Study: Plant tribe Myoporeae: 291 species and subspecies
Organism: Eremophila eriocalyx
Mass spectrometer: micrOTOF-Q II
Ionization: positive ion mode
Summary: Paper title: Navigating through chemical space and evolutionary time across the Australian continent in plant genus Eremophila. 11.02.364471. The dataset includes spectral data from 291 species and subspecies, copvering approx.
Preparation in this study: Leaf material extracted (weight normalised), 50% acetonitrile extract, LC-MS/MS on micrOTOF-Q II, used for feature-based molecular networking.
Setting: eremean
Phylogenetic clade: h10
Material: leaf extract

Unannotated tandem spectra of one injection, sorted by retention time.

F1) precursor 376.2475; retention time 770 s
208.143	9
209.129	53
210.123	9
218.128	12
219.108	6
274.194	6
275.169	17
276.177	5
292.203	77
293.185	73
293.299	5
294.190	12
302.184	100
303.195	20
304.188	5
345.949	5
358.239	25
359.252	6
360.252	5

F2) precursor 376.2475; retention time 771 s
125.070	4
191.164	4
208.147	5
209.127	35
210.128	11
218.129	6
219.112	7
275.178	18
276.178	6
292.204	67
293.188	64
294.189	10
302.184	100
303.189	18
304.199	4
358.254	19
359.243	5

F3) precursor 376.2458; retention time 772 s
84.086	4
125.076	5
208.143	4
209.128	35
210.119	6
218.130	8
219.124	5
274.202	5
275.174	16
292.202	67
293.185	65
294.187	15
302.184	100
303.188	22
358.246	21

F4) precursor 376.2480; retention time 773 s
126.065	6
208.149	5
209.131	25
210.125	6
218.121	11
219.109	7
259.195	4
275.179	12
292.202	74
293.185	62
294.195	15
295.190	6
302.185	100
303.189	15
343.228	5
358.250	12

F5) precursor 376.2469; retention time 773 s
127.106	4
208.154	5
209.126	33
210.132	6
218.124	5
275.171	6
276.169	5
292.200	58
293.189	70
294.190	10
302.185	100
303.192	17
303.237	9
358.252	14
359.252	7

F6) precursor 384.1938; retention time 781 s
69.068	4
85.065	26
125.040	5
129.094	5
131.084	4
143.083	4
145.063	39
147.079	5
149.067	8
151.113	9
159.112	7
163.073	29
164.087	7
165.046	5
173.056	6
190.230	5
201.125	14
205.119	9
219.136	6
229.132	6
247.132	100
248.135	13
249.138	7
261.149	4
265.133	5
289.145	4
307.143	4

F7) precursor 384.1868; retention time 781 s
85.063	29
117.072	7
119.091	7
121.066	5
126.021	4
129.061	4
133.057	5
135.081	7
145.064	41
146.067	6
147.109	4
148.045	6
151.120	10
159.125	7
160.085	5
163.074	23
173.092	5
191.071	13
191.163	4
201.122	10
201.150	8
205.118	6
206.136	5
219.138	8
229.117	4
247.132	100
248.133	16
265.143	12
266.145	6
289.140	6
307.147	7
308.142	5
379.446	5

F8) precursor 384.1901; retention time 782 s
59.059	4
85.064	34
86.066	4
97.085	4
105.068	5
121.066	5
125.019	8
135.079	4
141.125	4
143.081	4
145.066	53
146.069	6
151.110	11
163.074	21
164.076	10
173.131	7
181.085	9
191.065	11
201.123	5
205.118	6
219.139	6
247.134	100
247.211	7
248.134	10
263.159	4
265.141	12
307.156	5

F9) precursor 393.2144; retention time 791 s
83.049	6
95.049	6
119.081	9
133.100	7
174.132	4
189.126	4
191.148	6
201.126	9
209.199	4
217.189	5
219.137	7
233.157	7
237.133	6
251.161	5
255.151	10
297.169	6
298.179	6
375.211	5
376.260	100
376.423	6
377.265	30
377.340	8

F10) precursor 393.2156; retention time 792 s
67.055	5
93.071	4
95.049	22
113.094	5
119.081	9
133.105	10
173.132	6
175.150	8
191.144	14
201.130	11
219.138	11
255.157	4
297.173	6
298.197	4
376.258	100
377.258	25

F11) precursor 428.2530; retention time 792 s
67.051	8
95.050	51
95.084	18
113.094	50
119.085	13
121.106	12
123.119	10
133.103	15
161.131	9
163.114	8
173.129	9
175.149	29
177.127	11
191.143	72
192.144	16
201.130	100
202.129	22
203.144	9
209.154	10
219.138	39
231.140	20
237.145	32
241.190	9
245.154	13
247.138	15
255.158	18
269.191	15
297.178	51
298.183	16
315.193	46
316.216	10
333.204	15
333.260	8
357.212	11
375.217	42
376.220	10

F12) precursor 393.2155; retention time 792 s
67.052	6
95.048	34
97.064	6
107.093	4
133.101	24
141.058	6
147.114	4
159.113	7
173.132	4
175.146	17
178.147	4
191.146	22
192.148	8
201.125	17
209.153	8
219.140	25
237.144	10
251.165	7
255.158	8
273.174	7
293.175	6
297.177	19
298.187	4
302.266	5
376.258	100
377.268	20

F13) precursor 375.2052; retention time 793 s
67.054	17
83.049	77
95.048	100
111.043	12
113.099	15
119.084	9
123.040	9
133.103	13
135.085	7
137.103	6
145.099	8
161.091	5
163.145	5
173.130	10
174.144	6
175.119	5
175.147	10
190.078	6
191.145	23
192.149	8
201.131	44
202.130	23
203.141	6
209.129	7
219.140	9
229.123	6
233.151	8
241.201	8
269.195	6
273.188	7
287.235	6
292.203	7
297.181	12
315.194	25
316.201	11
333.211	6

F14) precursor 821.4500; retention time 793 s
95.052	5
113.097	24
175.151	9
201.129	8
231.138	8
255.189	4
281.177	5
297.179	43
298.012	8
298.181	7
309.173	19
315.195	27
316.196	5
323.182	10
324.196	5
333.205	28
334.229	6
357.203	10
358.211	6
375.215	100
376.219	23
393.225	58
393.402	4
394.237	15
411.230	8

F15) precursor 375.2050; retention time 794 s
67.053	17
83.049	62
95.049	100
95.086	8
96.053	6
107.086	5
109.100	5
113.098	10
119.087	6
121.105	8
133.100	8
147.077	5
149.129	6
159.116	7
163.151	5
173.132	9
174.133	5
175.148	11
177.097	5
177.129	7
189.124	5
191.141	21
201.128	54
202.131	12
231.126	5
232.147	5
233.152	11
241.197	7
269.190	8
279.177	4
292.198	5
297.180	15
302.185	4
315.192	33
316.198	6
333.211	10

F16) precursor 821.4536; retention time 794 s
113.095	16
141.052	5
175.147	6
201.128	8
205.159	5
219.134	4
231.133	5
237.149	6
255.156	6
287.198	4
297.177	39
298.180	11
299.221	6
309.174	11
310.174	6
315.191	27
316.198	9
323.184	4
333.205	15
334.203	7
357.200	14
375.218	100
376.222	28
377.214	4
393.227	46
394.226	6
411.244	6

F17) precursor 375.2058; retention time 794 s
67.055	12
81.069	5
83.050	40
95.050	100
95.088	9
96.054	5
111.044	6
119.049	4
119.086	7
133.102	12
135.084	4
147.077	7
163.148	5
173.135	6
175.146	7
191.145	13
192.147	5
193.151	5
201.127	42
202.132	12
213.122	5
229.128	5
231.133	4
233.155	5
241.202	6
269.188	10
285.200	4
287.197	5
293.185	5
297.184	9
298.180	4
315.199	24
316.200	5
333.210	5

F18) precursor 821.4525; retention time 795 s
113.096	14
175.146	6
175.169	6
201.125	10
221.149	4
237.155	4
269.185	5
297.174	39
298.171	9
309.169	19
310.174	4
315.189	25
316.209	6
323.188	7
333.204	16
334.208	5
357.216	9
375.218	100
376.220	17
377.218	5
393.229	47
393.350	4
394.223	11
411.241	8

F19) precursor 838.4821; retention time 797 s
113.091	5
179.110	4
205.164	7
219.134	4
255.148	5
288.190	4
296.818	5
297.170	24
298.164	8
309.188	12
315.191	12
315.240	7
323.196	8
333.198	31
333.361	5
334.203	7
357.206	4
375.214	56
376.216	14
376.283	9
393.226	100
394.227	32
395.251	6
411.240	62
412.245	16
428.268	38
428.409	4
429.268	22

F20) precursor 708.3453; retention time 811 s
133.104	8
134.110	11
137.062	6
145.099	6
189.092	6
203.109	16
204.113	10
205.085	6
213.136	6
217.121	8
231.138	100
232.151	13
245.115	12
263.127	9
265.106	14
283.114	6
291.152	12
305.132	5
323.143	15
324.192	7
325.128	19
337.164	6
383.169	6
435.237	7

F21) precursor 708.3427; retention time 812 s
71.053	7
105.082	6
131.082	5
133.103	13
134.107	22
145.100	6
175.100	6
187.078	5
189.089	10
203.109	14
205.086	19
207.110	5
213.136	5
217.121	10
231.136	100
232.138	21
245.116	15
246.128	5
263.141	6
265.110	12
266.114	4
291.165	5
305.140	6
307.121	5
323.156	15
324.156	6
325.128	13
326.125	7
365.162	10
391.174	6
391.231	4
401.147	5
419.169	5
605.703	5

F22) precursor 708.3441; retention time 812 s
91.033	5
133.099	15
134.106	9
147.083	5
147.123	4
173.053	5
175.080	8
185.130	9
187.072	4
189.093	8
203.107	20
205.086	9
214.128	5
217.125	9
231.138	100
231.207	7
232.141	15
233.155	5
245.118	11
265.112	11
305.138	8
323.156	6
325.128	16
326.150	7
343.185	4
353.206	5
365.157	5
383.182	8

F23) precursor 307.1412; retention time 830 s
61.031	4
69.034	10
69.069	9
79.055	5
81.065	6
83.013	19
91.052	6
93.070	12
95.086	5
97.028	100
105.069	9
107.083	6
109.064	5
109.101	11
117.070	5
119.087	9
121.103	6
123.121	9
125.023	73
126.027	5
129.064	4
131.085	6
135.078	4
139.037	16
143.035	69
143.083	8
149.095	6
157.101	5
159.077	4
159.121	6
170.110	8
173.134	4
183.120	6
185.046	13
191.076	4
201.132	5

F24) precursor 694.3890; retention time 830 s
107.087	5
109.099	8
123.131	6
135.111	4
137.129	7
145.056	6
163.057	43
179.147	8
181.073	4
187.156	5
243.210	23
244.210	4
261.220	65
262.228	12
263.242	4
281.211	5
283.171	4
325.110	5
335.271	8
336.264	7
353.270	100
354.266	21
497.322	9

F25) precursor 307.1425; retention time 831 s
67.053	5
69.033	7
69.071	5
79.052	7
83.012	23
83.048	6
85.063	5
91.053	9
93.070	15
97.029	100
97.066	5
98.032	10
105.069	11
107.087	8
109.100	16
117.068	7
119.087	13
121.100	5
123.119	8
125.024	73
126.027	8
131.087	10
135.080	9
139.039	9
143.034	79
143.081	15
144.042	7
149.058	5
157.104	6
159.081	6
159.108	6
173.131	6
183.116	10
185.049	6
185.134	5
187.072	6

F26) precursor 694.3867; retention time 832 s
81.083	4
91.041	11
95.083	6
99.043	5
105.076	5
109.098	14
121.114	6
123.117	8
139.131	6
145.045	8
149.128	7
163.061	41
175.152	5
177.121	4
179.144	7
187.146	7
189.170	7
195.136	8
221.797	4
243.216	23
261.222	70
262.228	15
288.334	5
335.260	14
336.254	4
336.295	9
353.269	100
354.271	29
355.264	10
394.299	4
497.342	5
621.449	6

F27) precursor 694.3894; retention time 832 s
85.026	5
91.041	11
95.085	7
109.099	17
121.101	6
127.041	7
145.048	7
146.052	5
163.066	26
163.146	5
210.028	5
243.209	31
244.218	5
261.220	71
262.228	10
297.269	6
335.283	12
353.136	7
353.268	100
354.266	37

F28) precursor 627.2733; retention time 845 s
210.102	7
245.110	6
265.100	7
627.276	100

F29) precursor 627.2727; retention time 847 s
140.105	3
204.124	3
567.344	3
627.278	100

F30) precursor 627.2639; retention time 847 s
83.055	89
455.722	100
457.118	83
608.351	89

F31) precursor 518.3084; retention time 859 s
104.108	60
184.073	100
185.075	12
221.218	7
258.118	9
336.267	6
500.316	7
500.362	7

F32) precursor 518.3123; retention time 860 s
86.098	4
98.974	4
104.107	62
105.113	9
184.073	100
185.090	5
186.071	5
335.255	6
501.307	5
518.318	41

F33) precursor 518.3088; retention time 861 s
86.097	5
104.106	62
184.072	100
258.104	6
500.302	5
501.336	6

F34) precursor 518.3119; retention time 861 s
86.117	5
94.070	4
104.106	68
105.107	4
184.076	100
185.076	5
258.116	5
259.151	4
335.249	5
500.302	8

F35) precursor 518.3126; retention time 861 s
86.098	4
104.108	67
105.108	5
184.072	100
258.117	5
500.310	10

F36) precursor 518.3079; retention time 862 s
104.107	78
184.073	100
185.075	9
258.113	6
500.317	4

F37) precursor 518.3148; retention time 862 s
87.104	5
104.105	75
184.073	100
185.069	11
500.321	5
501.312	4
518.321	62

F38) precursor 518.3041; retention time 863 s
73.051	6
83.049	6
86.096	10
104.107	83
105.104	5
166.063	5
184.072	100
185.068	7
238.183	5
258.124	5
366.202	6
500.308	6

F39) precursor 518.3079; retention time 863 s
86.098	5
104.108	61
105.110	7
184.073	100
185.071	6
258.110	5
460.291	4
500.300	6

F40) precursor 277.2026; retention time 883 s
67.053	36
69.032	9
69.069	8
71.050	6
77.037	12
79.054	96
80.058	8
81.070	38
83.085	9
91.055	28
92.063	6
93.070	100
94.076	8
95.048	9
95.087	24
96.087	6
97.064	5
97.092	6
105.044	12
105.069	24
107.085	66
109.101	17
117.072	7
119.087	25
121.101	54
122.102	6
133.097	10
135.116	44
135.155	9
145.095	11
149.129	14
175.170	7
177.127	6
222.172	7
